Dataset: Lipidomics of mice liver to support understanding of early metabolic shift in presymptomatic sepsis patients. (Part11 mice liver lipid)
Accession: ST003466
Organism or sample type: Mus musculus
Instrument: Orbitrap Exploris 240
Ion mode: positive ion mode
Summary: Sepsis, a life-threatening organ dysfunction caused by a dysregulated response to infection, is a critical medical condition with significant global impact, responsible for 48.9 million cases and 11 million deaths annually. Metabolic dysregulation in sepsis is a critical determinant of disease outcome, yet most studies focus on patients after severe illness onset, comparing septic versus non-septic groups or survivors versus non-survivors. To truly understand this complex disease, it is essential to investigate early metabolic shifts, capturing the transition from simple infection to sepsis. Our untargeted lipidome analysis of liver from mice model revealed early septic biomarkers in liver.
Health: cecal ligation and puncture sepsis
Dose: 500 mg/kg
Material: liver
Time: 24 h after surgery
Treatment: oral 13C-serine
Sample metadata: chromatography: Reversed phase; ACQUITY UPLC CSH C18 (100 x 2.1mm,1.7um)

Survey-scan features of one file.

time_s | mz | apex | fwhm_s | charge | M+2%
270 | 857.615 | 5.2e5 | 5 | 1 | 21
270 | 620.492 | 2.5e5 | 5 | 1 | -
270 | 842.579 | 2.0e5 | 4 | - | -
270 | 388.254 | 1.2e5 | 55 | - | -
270 | 827.567 | 1.2e5 | 3 | - | -
270 | 557.456 | 1.7e5 | 5 | 1 | -
272 | 751.619 | 7.7e5 | 5 | 1 | 11
272 | 376.313 | 7.0e5 | 5 | 2 | -
272 | 852.554 | 1.8e5 | 5 | 1 | 46
272 | 595.137 | 3.0e5 | 5 | 1 | 42
272 | 694.525 | 1.7e5 | 16 | - | -
273 | 640.195 | 2.0e5 | 5 | 1 | 36
273 | 823.606 | 1.6e5 | 5 | 1 | -
275 | 554.442 | 1.1e6 | 5 | 1 | 14
277 | 636.448 | 1.3e5 | 6 | 1 | -
283 | 552.197 | 1.2e6 | 5 | 1 | 33
283 | 818.590 | 7.7e5 | 5 | 1 | -
284 | 790.247 | 1.0e6 | 5 | - | -
284 | 817.263 | 5.6e5 | 7 | - | -
284 | 814.559 | 5.3e5 | 4 | - | -
284 | 792.246 | 5.2e5 | 5 | - | -
284 | 445.120 | 7.6e5 | 5 | - | -
284 | 371.101 | 7.2e5 | 6 | - | -
284 | 227.448 | 4.8e5 | 6 | - | -
284 | 476.307 | 2.2e5 | 7 | - | -
285 | 803.243 | 1.1e6 | 6 | - | -
285 | 781.187 | 1.0e6 | 5 | 1 | 70
285 | 828.553 | 9.9e5 | 5 | 1 | -
285 | 299.062 | 8.7e5 | 5 | - | -
285 | 778.325 | 8.5e5 | 6 | - | -
285 | 355.070 | 6.4e5 | 5 | - | -
285 | 372.102 | 3.9e5 | 6 | - | -
285 | 350.892 | 3.5e5 | 147 | - | -
286 | 855.971 | 2.5e5 | 8 | - | -
286 | 359.028 | 3.2e5 | 5 | - | -
287 | 712.514 | 7.0e5 | 4 | - | -
287 | 778.538 | 5.6e5 | 5 | 1 | -
288 | 698.499 | 1.2e6 | 4 | 1 | -
288 | 653.441 | 4.7e5 | 5 | - | -
288 | 740.546 | 2.3e5 | 3 | - | -
